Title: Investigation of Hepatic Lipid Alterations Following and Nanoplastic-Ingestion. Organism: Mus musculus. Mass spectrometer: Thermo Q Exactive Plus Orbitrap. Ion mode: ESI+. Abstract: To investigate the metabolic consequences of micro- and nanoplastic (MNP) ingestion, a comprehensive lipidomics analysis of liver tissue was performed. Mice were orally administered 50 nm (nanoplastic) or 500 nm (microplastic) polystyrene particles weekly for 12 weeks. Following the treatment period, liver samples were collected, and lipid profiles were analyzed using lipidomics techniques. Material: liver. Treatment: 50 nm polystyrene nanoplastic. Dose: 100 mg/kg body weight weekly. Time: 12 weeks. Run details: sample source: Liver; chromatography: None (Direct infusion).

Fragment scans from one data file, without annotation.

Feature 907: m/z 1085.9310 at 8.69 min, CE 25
m/z intensidad
230.2478 66
231.2511 17
910.0707 21
929.5886 15
947.5994 14
972.2889 12
975.1370 58
975.6404 43
981.6188 13
981.9518 19
994.6567 27
995.1591 18
1003.6605 12
1024.9987 16
1025.3329 15
1040.2043 100
1040.7080 67
1049.2106 13

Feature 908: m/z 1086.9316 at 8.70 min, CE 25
m/z intensidad
143.0162 2
184.0734 2
202.2165 5
230.2479 100
231.2512 4
256.2633 3
258.2792 6
447.3473 2
911.0753 5
930.5939 2
975.6385 2
976.1428 12
976.6467 4
990.1778 3
995.6638 5
1025.6697 2
1041.2112 19
1041.7133 7

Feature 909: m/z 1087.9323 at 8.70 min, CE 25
m/z intensidad
81.0705 3
95.0861 3
184.0733 6
202.2165 6
230.2477 100
231.2510 25
256.2632 2
258.2791 8
425.1357 9
447.3471 3
537.3954 3
701.4086 2
977.0740 3
977.5764 3
983.9586 3
1042.1376 4
1042.2205 4
1042.6406 3

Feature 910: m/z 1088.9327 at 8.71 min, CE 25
m/z intensidad
86.0970 2
95.0860 2
143.0162 3
184.0733 2
230.2478 100
231.2511 10
256.2633 2
258.2791 12
425.1364 3
426.1393 2
447.3467 3
515.4125 2
532.4397 2
537.3945 2
984.6259 2
1014.9963 2
1043.1815 2
1043.6929 2

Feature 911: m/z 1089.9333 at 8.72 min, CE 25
m/z intensidad
81.0706 3
95.0860 3
109.1016 3
143.0163 4
184.0734 7
202.2166 2
230.2478 100
231.2511 27
256.2632 3
258.2791 12
259.2824 4
447.3466 2
537.3949 7
951.5885 2
956.6161 2
979.6237 6
993.6542 2
1044.6899 10

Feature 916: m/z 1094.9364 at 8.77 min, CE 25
m/z intensidad
119.0858 100
135.0805 27
143.0162 8
184.0734 9
281.1382 7
415.2115 70
432.2381 69
515.4125 7
663.4537 8
947.0688 11
947.5735 10
961.6089 7
966.5895 9
998.1456 9
1012.1370 31
1012.6416 30
1020.6646 7
1049.6665 9

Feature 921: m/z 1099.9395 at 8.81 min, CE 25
m/z intensidad
184.0733 28
437.1934 41
553.3685 32
943.5692 21
957.6032 30
958.1044 28
989.1196 49
989.6207 47
994.6403 31
995.1416 30
1003.1533 29
1003.6555 28
1008.6364 63
1009.1392 54
1040.1891 23
1040.6917 22
1054.1865 85
1054.6886 100

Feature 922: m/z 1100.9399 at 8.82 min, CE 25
m/z intensidad
925.0590 18
925.5612 14
958.6115 21
967.1246 17
967.6244 20
976.1297 15
990.1254 57
990.6278 49
995.6472 22
996.1495 18
1004.1606 49
1004.6625 48
1009.6444 33
1010.1464 30
1041.1973 35
1041.6989 35
1055.1941 99
1055.6964 100

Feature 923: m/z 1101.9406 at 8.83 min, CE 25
m/z intensidad
926.0618 16
931.0899 12
940.0966 14
959.6146 18
968.1282 19
977.1340 14
990.6277 14
991.1301 57
991.6307 20
996.6509 22
1005.1645 50
1005.6655 21
1010.6486 30
1019.1438 13
1042.2006 41
1042.7031 15
1056.1985 100
1056.7002 46

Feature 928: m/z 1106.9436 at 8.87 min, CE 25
m/z intensidad
514.1651 16
542.1967 18
931.0596 20
931.5607 17
964.6111 21
965.1129 16
973.6251 17
996.1260 60
996.6276 54
1001.6479 16
1010.1609 50
1010.6623 40
1015.6456 28
1016.1469 28
1047.1975 26
1047.6993 26
1061.1951 95
1061.6968 100

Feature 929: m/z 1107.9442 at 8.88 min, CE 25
m/z intensidad
932.0624 19
937.0909 12
946.0962 12
951.5782 14
965.6147 18
974.1279 18
983.1332 12
996.6292 13
997.1292 61
997.6313 20
1002.6509 20
1011.1646 47
1011.6655 17
1016.6487 32
1048.2010 25
1048.7031 13
1062.1984 100
1062.6998 38

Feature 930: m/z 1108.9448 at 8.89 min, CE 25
m/z intensidad
143.0162 71
230.2478 69
515.4130 56
961.2584 54
961.5947 45
998.1323 46
1004.3041 49
1004.6388 100
1004.9714 74
1013.9946 50
1035.0063 77
1035.3405 63
1047.6827 45
1048.0177 82
1048.3525 74
1063.2015 91
1078.3846 62
1078.7189 49

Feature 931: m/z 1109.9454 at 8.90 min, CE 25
m/z intensidad
143.0162 53
230.2478 43
447.3466 19
515.4127 22
582.2332 22
640.3113 20
961.9272 25
962.2629 17
1005.3070 43
1005.6421 36
1005.9745 16
1018.6454 100
1023.9877 18
1024.3236 20
1035.6753 26
1048.6870 22
1049.0200 28
1079.3873 17

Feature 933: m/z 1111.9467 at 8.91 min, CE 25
m/z intensidad
230.2466 24
390.1695 12
418.1648 14
436.1754 15
464.1703 19
482.1808 17
510.1758 23
528.1863 41
556.1815 14
566.2385 13
574.1917 30
584.2489 22
640.3115 18
890.5258 16
1001.1368 22
1020.6606 100
1038.6719 21
1066.2065 19

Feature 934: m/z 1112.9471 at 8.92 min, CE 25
m/z intensidad
230.2478 100
256.2633 22
258.2791 34
482.1809 14
510.1758 14
528.1863 21
529.1896 16
574.1918 14
575.1956 14
965.5976 14
1008.6381 21
1008.9735 25
1021.6644 66
1039.3412 15
1039.6749 17
1052.0187 19
1052.3541 21
1082.7195 17

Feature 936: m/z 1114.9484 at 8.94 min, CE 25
m/z intensidad
184.0734 9
230.2478 100
231.2511 11
256.2633 26
258.2791 92
453.1679 9
966.9415 9
967.2755 7
1010.3204 15
1010.6562 17
1010.9917 11
1016.3243 7
1016.6605 8
1023.6696 12
1053.7007 15
1054.0352 22
1054.3693 9
1084.4048 7

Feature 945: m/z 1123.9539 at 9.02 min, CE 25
m/z intensidad
402.1699 15
430.1649 17
448.1752 18
476.1702 19
494.1809 18
522.1755 17
540.1865 27
586.1920 20
596.2489 14
652.3115 14
902.5255 15
976.5981 20
1019.9775 24
1020.3125 24
1029.3350 14
1032.6609 100
1063.3579 17
1063.6932 13

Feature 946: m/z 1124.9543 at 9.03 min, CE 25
m/z intensidad
143.0162 67
515.4131 50
532.4396 30
986.6251 29
1001.9600 25
1011.3171 38
1020.3130 45
1020.6466 50
1020.9811 29
1029.6698 27
1030.0042 37
1033.6642 100
1054.3616 26
1054.6958 28
1055.0305 26
1063.6927 38
1064.0277 60
1064.3619 38

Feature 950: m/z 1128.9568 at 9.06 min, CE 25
m/z intensidad
91.0579 95
167.0555 73
225.0427 58
239.0949 82
299.0616 88
359.0283 66
990.6272 61
1014.9830 51
1024.3121 89
1024.6471 88
1024.9833 52
1033.6705 53
1034.0044 64
1034.3407 51
1037.7126 98
1067.6937 57
1068.0273 100
1068.3628 53

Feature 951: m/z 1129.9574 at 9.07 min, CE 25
m/z intensidad
91.0579 83
167.0554 51
184.0733 34
225.0428 34
239.0948 61
272.2582 22
299.0614 63
355.0696 52
359.0281 60
373.0804 20
429.0885 21
447.3465 21
537.3948 94
553.3689 30
908.5809 26
1038.7156 100
1056.7272 53
1069.0325 24

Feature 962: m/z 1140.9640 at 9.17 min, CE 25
m/z intensidad
230.2479 9
258.2790 23
286.3103 10
965.5883 22
985.1052 9
1007.6531 9
1030.1501 13
1030.6555 56
1044.6895 19
1049.6655 12
1049.7111 8
1050.1720 15
1058.1819 10
1058.6750 11
1067.6895 9
1081.7261 14
1095.2181 43
1095.7234 100

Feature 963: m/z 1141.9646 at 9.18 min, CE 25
m/z intensidad
258.2791 11
544.1673 10
548.6945 9
577.2272 9
966.0900 29
966.5911 11
1008.1558 10
1030.6550 9
1031.1572 65
1031.6589 34
1045.1915 18
1045.6925 10
1050.6725 15
1059.6759 9
1068.1927 9
1082.2280 13
1096.2252 100
1096.7269 52

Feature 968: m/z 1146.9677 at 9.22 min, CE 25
m/z intensidad
184.0734 29
549.6655 6
553.3684 6
732.5541 6
760.5847 8
971.5890 22
976.6171 6
985.6222 7
991.1051 6
1008.6270 9
1013.6553 9
1036.6559 65
1042.1770 7
1050.6904 25
1056.1742 11
1073.6925 12
1087.7267 14
1101.7244 100

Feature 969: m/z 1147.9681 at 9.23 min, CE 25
m/z intensidad
184.0735 18
972.0899 29
972.5947 15
991.6082 12
1009.1277 12
1009.6298 9
1014.1564 14
1036.6571 9
1037.1578 72
1037.6611 55
1051.1924 29
1051.6942 19
1056.6775 16
1057.1794 13
1088.2286 18
1088.7317 14
1102.2263 100
1102.7292 83

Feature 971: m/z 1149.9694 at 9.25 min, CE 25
m/z intensidad
184.0734 12
974.1123 21
974.6135 11
993.6296 12
1038.6730 9
1039.1783 69
1039.6819 36
1048.1844 10
1053.2133 16
1053.7174 11
1058.6962 19
1059.2002 11
1076.2147 10
1090.2482 12
1104.2463 100
1104.7506 65
1113.2522 10
1113.7557 9

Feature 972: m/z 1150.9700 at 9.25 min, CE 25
m/z intensidad
143.0162 60
515.4131 46
532.4395 28
1003.6195 31
1040.1846 63
1040.6877 23
1046.6630 24
1046.9963 35
1047.3342 40
1077.3655 34
1077.6986 23
1090.0417 21
1090.3772 38
1090.7120 29
1105.2528 100
1105.7551 43
1120.7434 29
1121.0787 34

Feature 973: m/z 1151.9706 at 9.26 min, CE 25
m/z intensidad
143.0162 42
1003.9548 59
1004.2878 61
1028.6454 40
1034.6570 55
1047.3333 79
1047.6672 100
1048.0020 65
1057.0231 35
1077.6993 45
1078.0352 69
1078.3683 43
1090.7119 46
1091.0471 71
1091.3812 51
1121.0790 36
1121.4141 45
1121.7480 41

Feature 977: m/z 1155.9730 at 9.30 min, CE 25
m/z intensidad
1007.9547 48
1008.2900 66
1008.6260 70
1038.6580 53
1038.9919 44
1045.1791 60
1051.3344 67
1051.6687 100
1052.0061 81
1081.6992 44
1082.0363 76
1082.3715 75
1095.0476 74
1095.3843 80
1110.2471 94
1110.7509 71
1125.4147 64
1125.7512 54

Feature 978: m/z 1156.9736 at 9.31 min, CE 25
m/z intensidad
1008.9628 37
1009.6366 37
1039.3282 33
1046.1840 39
1052.3416 68
1052.6772 100
1053.0148 58
1065.6682 85
1077.3694 34
1082.7078 39
1083.0438 53
1095.7200 69
1096.0564 72
1096.3934 63
1111.2539 46
1126.0862 36
1126.4241 48
1126.7611 43

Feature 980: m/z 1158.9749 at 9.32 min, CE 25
m/z intensidad
363.1224 10
391.1175 13
409.1280 13
437.1232 11
465.1908 11
511.1961 10
557.2018 12
567.2589 12
613.2643 12
641.3320 13
669.3268 12
965.6192 12
993.5756 12
1011.6203 12
1039.6927 20
1067.6880 100
1076.1797 18
1076.6826 20
